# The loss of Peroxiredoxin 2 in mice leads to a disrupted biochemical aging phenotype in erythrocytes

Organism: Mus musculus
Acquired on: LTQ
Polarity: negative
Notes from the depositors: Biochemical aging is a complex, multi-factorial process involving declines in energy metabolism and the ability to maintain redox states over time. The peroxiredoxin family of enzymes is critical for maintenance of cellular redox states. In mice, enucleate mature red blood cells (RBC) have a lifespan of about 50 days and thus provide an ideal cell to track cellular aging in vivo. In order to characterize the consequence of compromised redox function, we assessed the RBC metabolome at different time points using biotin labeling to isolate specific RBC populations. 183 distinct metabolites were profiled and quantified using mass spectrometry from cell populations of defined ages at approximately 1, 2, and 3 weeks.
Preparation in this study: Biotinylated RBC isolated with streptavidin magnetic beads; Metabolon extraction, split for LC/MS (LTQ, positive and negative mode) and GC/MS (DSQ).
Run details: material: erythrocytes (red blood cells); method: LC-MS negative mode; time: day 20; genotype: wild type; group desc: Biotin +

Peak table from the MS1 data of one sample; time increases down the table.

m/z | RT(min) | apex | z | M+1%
497.1 | 4.92 | 1.5e3 | - | -
487.9 | 4.92 | 1.4e3 | - | -
463.0 | 4.92 | 1.4e3 | - | -
838.1 | 4.92 | 1.3e3 | - | -
586.6 | 4.92 | 1.2e3 | - | -
489.5 | 4.92 | 1.1e3 | - | -
690.0 | 4.92 | 1.0e3 | - | -
473.1 | 4.93 | 5.5e3 | - | -
268.5 | 4.93 | 4.3e3 | - | -
471.6 | 4.93 | 3.4e3 | - | -
359.1 | 4.93 | 3.3e3 | - | -
356.2 | 4.93 | 3.1e3 | - | -
429.6 | 4.93 | 2.9e3 | - | -
476.2 | 4.93 | 2.9e3 | - | -
502.5 | 4.93 | 2.7e3 | - | -
460.5 | 4.93 | 2.7e3 | - | -
386.9 | 4.93 | 2.5e3 | - | -
630.7 | 4.93 | 2.3e3 | - | -
499.2 | 4.93 | 1.8e3 | - | -
262.3 | 4.93 | 1.7e3 | - | -
304.1 | 4.93 | 1.6e3 | - | -
579.8 | 4.93 | 1.5e3 | - | -
698.5 | 4.93 | 1.5e3 | - | -
386.0 | 4.93 | 1.4e3 | - | -
391.5 | 4.93 | 1.2e3 | - | -
431.6 | 4.93 | 1.1e3 | - | -
266.4 | 4.93 | 7.2e3 | - | -
258.2 | 4.93 | 6.6e3 | - | -
242.7 | 4.93 | 6.6e3 | - | -
295.3 | 4.93 | 5.8e3 | - | -
210.1 | 4.93 | 5.1e3 | - | -
302.5 | 4.93 | 5.0e3 | - | -
214.2 | 4.93 | 4.0e3 | - | -
365.3 | 4.93 | 3.3e3 | - | -
378.9 | 4.93 | 3.2e3 | - | -
636.0 | 4.93 | 3.2e3 | - | -
234.4 | 4.93 | 3.1e3 | - | -
764.4 | 4.93 | 2.9e3 | - | -
750.5 | 4.93 | 2.3e3 | - | -
387.5 | 4.93 | 2.2e3 | - | -
593.5 | 4.93 | 2.2e3 | - | -
556.1 | 4.93 | 2.1e3 | - | -
287.9 | 4.93 | 2.1e3 | - | -
541.7 | 4.93 | 2.0e3 | - | -
378.2 | 4.93 | 1.7e3 | - | -
664.3 | 4.93 | 1.6e3 | - | -
410.0 | 4.93 | 1.6e3 | - | -
563.3 | 4.93 | 1.5e3 | - | -
399.5 | 4.93 | 1.5e3 | - | -
240.2 | 4.93 | 1.5e3 | - | -
562.4 | 4.93 | 1.4e3 | - | -
609.4 | 4.93 | 1.4e3 | - | -
567.9 | 4.93 | 1.3e3 | - | -
703.0 | 4.93 | 1.2e3 | - | -
526.8 | 4.93 | 1.2e3 | - | -
554.4 | 4.93 | 1.2e3 | - | -
731.8 | 4.93 | 1.1e3 | - | -
565.9 | 4.93 | 1.0e3 | - | -
251.9 | 4.94 | 1.1e4 | - | -
266.2 | 4.94 | 7.1e3 | - | -
376.2 | 4.94 | 4.4e3 | - | -
267.2 | 4.94 | 4.3e3 | - | -
226.1 | 4.94 | 4.1e3 | - | -
265.2 | 4.94 | 3.9e3 | - | -
372.7 | 4.94 | 3.1e3 | - | -
233.3 | 4.94 | 2.9e3 | - | -
457.2 | 4.94 | 2.7e3 | - | -
436.5 | 4.94 | 2.5e3 | - | -
393.4 | 4.94 | 2.2e3 | - | -
208.1 | 4.94 | 2.2e3 | - | -
521.6 | 4.94 | 1.9e3 | - | -
445.4 | 4.94 | 1.7e3 | - | -
272.6 | 4.94 | 1.6e3 | - | -
819.0 | 4.94 | 1.6e3 | - | -
615.5 | 4.94 | 1.4e3 | - | -
719.3 | 4.94 | 1.3e3 | - | -
537.5 | 4.94 | 1.2e3 | - | -
322.6 | 4.94 | 1.0e3 | - | -
608.4 | 4.94 | 9.4e2 | - | -
479.9 | 4.95 | 2.9e3 | - | -
375.2 | 4.95 | 2.4e3 | - | -
377.2 | 4.95 | 2.1e3 | - | -
501.7 | 4.95 | 2.0e3 | - | -
466.5 | 4.95 | 1.7e3 | - | -
784.3 | 4.95 | 1.5e3 | - | -
539.1 | 4.95 | 1.4e3 | - | -
421.4 | 4.95 | 1.4e3 | - | -
585.2 | 4.95 | 1.2e3 | - | -
485.2 | 4.95 | 1.2e3 | - | -
687.2 | 4.95 | 1.1e3 | - | -
580.5 | 4.95 | 9.8e2 | - | -
606.1 | 4.96 | 2.5e3 | 1 | 63
417.5 | 4.96 | 2.1e3 | - | -
412.9 | 4.96 | 1.7e3 | - | -
448.0 | 4.96 | 1.6e3 | - | -
372.3 | 4.96 | 1.5e3 | - | -
404.1 | 4.96 | 1.5e3 | - | -
274.2 | 4.96 | 1.4e3 | - | -
639.5 | 4.96 | 1.2e3 | - | -
463.8 | 4.96 | 1.1e3 | - | -
612.2 | 4.96 | 9.4e2 | - | -
297.3 | 4.96 | 1.2e4 | 1 | 29
311.3 | 4.96 | 7.7e3 | - | -
360.1 | 4.96 | 5.0e3 | 1 | 35
204.1 | 4.96 | 1.6e3 | - | -
668.1 | 4.96 | 1.4e3 | - | -
543.3 | 4.96 | 1.4e3 | - | -
323.1 | 4.96 | 1.4e3 | - | -
564.5 | 4.96 | 1.3e3 | - | -
398.2 | 4.96 | 1.3e3 | - | -
500.7 | 4.96 | 9.4e2 | - | -
311.1 | 4.97 | 8.4e3 | - | -
524.5 | 4.97 | 2.3e3 | - | -
395.0 | 4.97 | 1.7e3 | - | -
420.5 | 4.97 | 1.2e3 | - | -
583.7 | 4.97 | 1.2e3 | - | -
810.4 | 4.97 | 1.0e3 | - | -
338.1 | 4.98 | 1.7e3 | - | -
308.4 | 4.98 | 1.3e3 | - | -
557.1 | 4.98 | 1.0e3 | - | -
456.2 | 4.98 | 5.0e3 | - | -
480.2 | 4.98 | 2.6e3 | - | -
242.3 | 4.98 | 2.2e3 | - | -
238.2 | 4.98 | 1.5e3 | - | -
540.2 | 4.98 | 1.3e3 | - | -
427.6 | 4.98 | 1.1e3 | - | -
325.2 | 4.99 | 5.2e3 | - | -
400.2 | 4.99 | 1.6e3 | - | -
392.9 | 4.99 | 1.5e3 | - | -
478.6 | 4.99 | 1.4e3 | - | -
350.7 | 4.99 | 1.3e3 | - | -
477.1 | 4.99 | 1.3e3 | - | -
564.9 | 4.99 | 9.9e2 | - | -
822.1 | 4.99 | 9.5e2 | - | -
250.3 | 5.00 | 1.1e4 | - | -
526.1 | 5.00 | 2.0e3 | - | -
384.8 | 5.00 | 1.9e3 | - | -
435.9 | 5.00 | 1.1e3 | - | -
251.1 | 5.01 | 4.0e3 | - | -
653.1 | 5.01 | 2.9e3 | 1 | 27
399.3 | 5.01 | 2.1e3 | - | -
631.2 | 5.01 | 1.3e3 | - | -
441.3 | 5.01 | 1.2e3 | - | -
327.3 | 5.01 | 8.4e3 | 1 | 30
449.2 | 5.01 | 5.0e3 | - | -
397.2 | 5.01 | 1.6e3 | - | -
700.2 | 5.01 | 1.1e3 | - | -
266.4 | 5.02 | 8.5e3 | - | -
497.1 | 5.02 | 1.3e3 | - | -
304.3 | 5.02 | 1.3e3 | - | -
373.5 | 5.03 | 2.1e3 | - | -
501.4 | 5.03 | 1.8e3 | - | -
259.2 | 5.03 | 1.2e3 | - | -
495.5 | 5.03 | 9.5e2 | - | -
174.3 | 5.04 | 3.2e3 | - | -
502.4 | 5.04 | 2.1e3 | 1 | 43
415.5 | 5.04 | 9.5e2 | - | -
498.3 | 5.04 | 1.7e3 | - | -
527.3 | 5.04 | 1.6e3 | - | -
454.6 | 5.04 | 9.9e2 | - | -
388.3 | 5.04 | 9.8e2 | - | -
482.9 | 5.05 | 1.7e3 | - | -
649.1 | 5.05 | 1.4e3 | - | -
349.3 | 5.05 | 1.3e3 | - | -
395.4 | 5.05 | 1.2e3 | - | -
459.0 | 5.05 | 1.2e3 | - | -
492.1 | 5.05 | 1.2e3 | - | -
635.2 | 5.05 | 1.1e3 | - | -
374.6 | 5.05 | 9.3e2 | - | -
298.3 | 5.06 | 9.2e3 | - | -
261.2 | 5.06 | 6.6e3 | - | -
136.3 | 5.06 | 4.7e3 | - | -
405.2 | 5.06 | 1.6e3 | - | -
833.2 | 5.06 | 1.6e3 | - | -
758.3 | 5.06 | 1.5e3 | - | -
303.6 | 5.06 | 1.3e3 | - | -
484.7 | 5.06 | 1.1e3 | - | -
468.4 | 5.06 | 1.0e3 | - | -
802.6 | 5.06 | 1.0e3 | - | -
447.1 | 5.07 | 1.3e4 | 1 | 23
221.2 | 5.07 | 7.6e3 | - | -
210.2 | 5.07 | 4.3e3 | - | -
294.2 | 5.07 | 2.8e3 | - | -
206.5 | 5.07 | 2.3e3 | - | -
386.4 | 5.07 | 1.7e3 | - | -
296.2 | 5.07 | 1.5e3 | - | -
415.0 | 5.07 | 1.4e3 | - | -
530.9 | 5.07 | 1.2e3 | - | -
598.4 | 5.07 | 1.0e3 | - | -
529.3 | 5.07 | 1.0e3 | - | -
267.3 | 5.07 | 9.3e3 | - | -
449.2 | 5.07 | 5.9e3 | 1 | 21
428.6 | 5.07 | 2.4e3 | - | -
240.1 | 5.07 | 2.4e3 | - | -
544.4 | 5.07 | 1.8e3 | - | -
274.3 | 5.07 | 1.4e3 | - | -
380.2 | 5.07 | 1.2e3 | - | -
586.4 | 5.07 | 1.0e3 | - | -
336.3 | 5.07 | 1.0e3 | - | -
456.8 | 5.07 | 9.6e2 | - | -
251.3 | 5.08 | 3.7e3 | - | -
454.1 | 5.08 | 3.5e3 | - | -
648.1 | 5.08 | 2.7e3 | - | -
510.4 | 5.08 | 2.2e3 | - | -
406.3 | 5.08 | 2.2e3 | - | -
511.4 | 5.08 | 2.2e3 | 1 | 47
286.1 | 5.08 | 1.9e3 | - | -
365.1 | 5.08 | 1.9e3 | - | -
437.1 | 5.08 | 1.8e3 | - | -
321.4 | 5.08 | 1.8e3 | - | -
434.8 | 5.08 | 1.6e3 | - | -
385.6 | 5.08 | 1.6e3 | - | -
387.4 | 5.08 | 1.4e3 | - | -
684.2 | 5.08 | 1.4e3 | - | -
634.1 | 5.08 | 1.2e3 | - | -
485.3 | 5.08 | 1.2e3 | - | -
685.4 | 5.08 | 1.2e3 | 1 | 57
432.3 | 5.08 | 1.0e3 | - | -
260.2 | 5.08 | 9.6e2 | - | -
363.2 | 5.09 | 3.9e3 | - | -
300.1 | 5.09 | 3.7e3 | - | -
392.8 | 5.09 | 2.1e3 | - | -
465.2 | 5.09 | 1.1e3 | - | -
717.6 | 5.09 | 1.0e3 | - | -
417.1 | 5.10 | 3.0e3 | - | -
390.1 | 5.10 | 1.6e3 | - | -
427.9 | 5.10 | 1.5e3 | - | -
444.1 | 5.10 | 1.2e3 | - | -
605.8 | 5.10 | 1.1e3 | - | -
558.3 | 5.10 | 1.0e3 | - | -
273.9 | 5.10 | 1.2e4 | - | -
328.6 | 5.10 | 5.0e3 | - | -
348.5 | 5.10 | 3.7e3 | - | -
326.5 | 5.10 | 3.5e3 | - | -
376.5 | 5.10 | 3.2e3 | - | -
392.4 | 5.10 | 2.5e3 | - | -
142.2 | 5.10 | 2.4e3 | - | -
932.2 | 5.10 | 1.1e3 | - | -
570.7 | 5.10 | 9.9e2 | - | -
584.3 | 5.10 | 9.8e2 | - | -
805.3 | 5.10 | 9.7e2 | - | -
330.6 | 5.11 | 1.1e4 | - | -
206.4 | 5.11 | 8.0e3 | - | -
344.3 | 5.11 | 4.6e3 | - | -
348.7 | 5.11 | 3.7e3 | - | -
424.3 | 5.11 | 3.3e3 | - | -
140.5 | 5.11 | 2.2e3 | - | -
350.2 | 5.11 | 2.0e3 | - | -
352.3 | 5.11 | 2.0e3 | - | -
360.8 | 5.11 | 1.9e3 | - | -
545.3 | 5.11 | 1.5e3 | - | -
467.5 | 5.11 | 1.5e3 | - | -
420.9 | 5.11 | 1.2e3 | - | -
576.3 | 5.11 | 1.1e3 | - | -
366.2 | 5.11 | 1.1e3 | - | -
716.3 | 5.11 | 9.8e2 | - | -
335.1 | 5.12 | 1.2e4 | - | -
337.2 | 5.12 | 4.0e3 | - | -
698.3 | 5.12 | 1.7e3 | - | -
506.9 | 5.12 | 1.4e3 | - | -
492.3 | 5.12 | 1.3e3 | - | -
488.1 | 5.12 | 1.2e3 | - | -
486.3 | 5.12 | 1.1e3 | - | -
609.5 | 5.12 | 1.0e3 | - | -
402.2 | 5.12 | 2.1e3 | - | -
612.0 | 5.12 | 1.2e3 | - | -
677.3 | 5.12 | 9.9e2 | - | -
418.4 | 5.13 | 4.2e3 | - | -
111.1 | 5.13 | 3.3e3 | - | -
831.9 | 5.13 | 2.3e3 | - | -
250.9 | 5.14 | 1.0e4 | - | -
273.2 | 5.14 | 5.2e3 | - | -
382.2 | 5.14 | 1.8e3 | - | -
847.1 | 5.14 | 1.5e3 | - | -
538.9 | 5.14 | 1.1e3 | - | -
724.5 | 5.14 | 1.1e3 | - | -
842.1 | 5.14 | 9.7e2 | - | -
263.3 | 5.15 | 8.0e3 | - | -
300.6 | 5.15 | 4.6e3 | - | -
389.3 | 5.15 | 4.3e3 | - | -
712.3 | 5.15 | 2.8e3 | - | -
540.3 | 5.15 | 2.3e3 | - | -
380.6 | 5.15 | 2.1e3 | - | -
258.3 | 5.15 | 1.8e3 | - | -
450.7 | 5.15 | 1.7e3 | - | -
658.9 | 5.15 | 1.6e3 | - | -
541.3 | 5.15 | 1.6e3 | - | -
518.3 | 5.15 | 1.4e3 | - | -
513.6 | 5.15 | 1.2e3 | - | -
868.1 | 5.15 | 1.2e3 | - | -
370.6 | 5.15 | 7.3e3 | - | -
336.3 | 5.15 | 2.9e3 | - | -
396.8 | 5.15 | 2.4e3 | - | -
442.1 | 5.15 | 2.0e3 | - | -
500.7 | 5.15 | 1.9e3 | - | -
473.4 | 5.15 | 1.6e3 | - | -
384.6 | 5.15 | 1.3e3 | - | -
476.9 | 5.15 | 1.3e3 | - | -
449.7 | 5.15 | 9.7e2 | - | -
804.4 | 5.15 | 9.4e2 | - | -
285.3 | 5.16 | 9.1e3 | 1 | 23
301.1 | 5.16 | 8.6e3 | 1 | 32
323.4 | 5.16 | 1.8e3 | - | -
411.5 | 5.16 | 1.8e3 | - | -
461.8 | 5.16 | 1.7e3 | - | -
556.2 | 5.16 | 1.6e3 | - | -
420.4 | 5.16 | 1.6e3 | - | -
520.2 | 5.16 | 1.0e3 | - | -
875.5 | 5.16 | 9.6e2 | - | -
372.6 | 5.17 | 4.9e3 | - | -
424.3 | 5.17 | 3.7e3 | - | -
413.7 | 5.17 | 2.5e3 | - | -
436.5 | 5.17 | 1.8e3 | - | -
498.3 | 5.17 | 1.6e3 | - | -
434.3 | 5.17 | 1.6e3 | - | -
702.2 | 5.17 | 1.5e3 | - | -
265.4 | 5.17 | 1.0e4 | - | -
291.2 | 5.17 | 9.2e3 | - | -
378.0 | 5.17 | 6.6e3 | - | -
264.3 | 5.17 | 3.5e3 | - | -
170.2 | 5.17 | 3.3e3 | - | -
748.4 | 5.17 | 2.7e3 | - | -
822.3 | 5.17 | 1.9e3 | - | -
468.3 | 5.17 | 1.5e3 | - | -
428.5 | 5.17 | 1.4e3 | - | -
505.4 | 5.17 | 1.1e3 | - | -
379.4 | 5.18 | 8.0e3 | - | -
263.3 | 5.18 | 6.7e3 | - | -
756.2 | 5.18 | 6.5e3 | - | -
217.2 | 5.18 | 2.5e3 | - | -
272.2 | 5.18 | 2.4e3 | - | -
394.5 | 5.18 | 2.3e3 | - | -
443.5 | 5.18 | 2.0e3 | - | -
831.2 | 5.18 | 1.6e3 | - | -
655.7 | 5.18 | 1.2e3 | - | -
534.3 | 5.18 | 1.2e3 | - | -
537.7 | 5.18 | 9.7e2 | - | -
355.2 | 5.19 | 9.4e3 | - | -
416.3 | 5.19 | 5.3e3 | - | -
288.1 | 5.19 | 4.3e3 | - | -
458.4 | 5.19 | 2.5e3 | - | -
568.9 | 5.19 | 1.2e3 | - | -
491.6 | 5.19 | 1.2e3 | - | -
599.5 | 5.19 | 1.2e3 | - | -
304.3 | 5.19 | 1.2e3 | - | -
305.2 | 5.20 | 1.0e4 | - | -
463.1 | 5.20 | 7.2e3 | - | -
465.0 | 5.20 | 7.0e3 | - | -
457.4 | 5.20 | 3.8e3 | - | -
513.2 | 5.20 | 3.7e3 | - | -
819.2 | 5.20 | 3.6e3 | - | -
364.3 | 5.20 | 3.6e3 | - | -
658.2 | 5.20 | 2.2e3 | - | -
234.3 | 5.20 | 2.0e3 | - | -
443.2 | 5.20 | 2.0e3 | - | -
601.2 | 5.20 | 9.8e2 | - | -
167.1 | 5.20 | 6.7e3 | - | -
460.4 | 5.20 | 6.0e3 | 1 | 35
832.3 | 5.20 | 5.1e3 | - | -
401.3 | 5.20 | 4.4e3 | - | -
306.2 | 5.20 | 4.3e3 | - | -
102.2 | 5.20 | 4.2e3 | - | -
901.6 | 5.20 | 3.3e3 | - | -
428.0 | 5.20 | 3.3e3 | - | -
259.2 | 5.20 | 3.0e3 | - | -
524.3 | 5.20 | 2.2e3 | - | -
308.3 | 5.20 | 1.9e3 | - | -
449.3 | 5.20 | 1.8e3 | - | -
713.1 | 5.20 | 1.5e3 | - | -
579.6 | 5.20 | 1.3e3 | - | -
540.7 | 5.20 | 1.1e3 | - | -
636.5 | 5.20 | 1.0e3 | - | -
221.3 | 5.21 | 9.5e3 | - | -
404.3 | 5.21 | 9.4e3 | - | -
223.3 | 5.21 | 9.2e3 | - | -
406.3 | 5.21 | 7.6e3 | - | -
320.4 | 5.21 | 7.6e3 | - | -
523.2 | 5.21 | 1.4e3 | - | -
580.2 | 5.21 | 1.3e3 | - | -
497.3 | 5.21 | 1.2e3 | - | -
527.5 | 5.21 | 1.1e3 | - | -
770.2 | 5.22 | 6.6e3 | 1 | 46
230.2 | 5.22 | 4.6e3 | - | -
220.3 | 5.22 | 4.4e3 | - | -
462.4 | 5.22 | 3.7e3 | - | -
391.3 | 5.22 | 3.6e3 | - | -
507.0 | 5.22 | 3.2e3 | - | -
493.4 | 5.22 | 1.9e3 | - | -
582.4 | 5.22 | 1.3e3 | - | -
810.4 | 5.22 | 1.1e3 | - | -
846.1 | 5.22 | 1.1e3 | - | -
385.1 | 5.22 | 6.9e3 | - | -
393.2 | 5.22 | 6.0e3 | - | -
421.4 | 5.22 | 2.8e3 | - | -
451.0 | 5.22 | 2.5e3 | - | -
730.4 | 5.22 | 2.0e3 | - | -
541.4 | 5.22 | 1.9e3 | - | -
680.9 | 5.22 | 1.9e3 | - | -
874.7 | 5.22 | 1.3e3 | - | -
567.2 | 5.22 | 1.1e3 | - | -
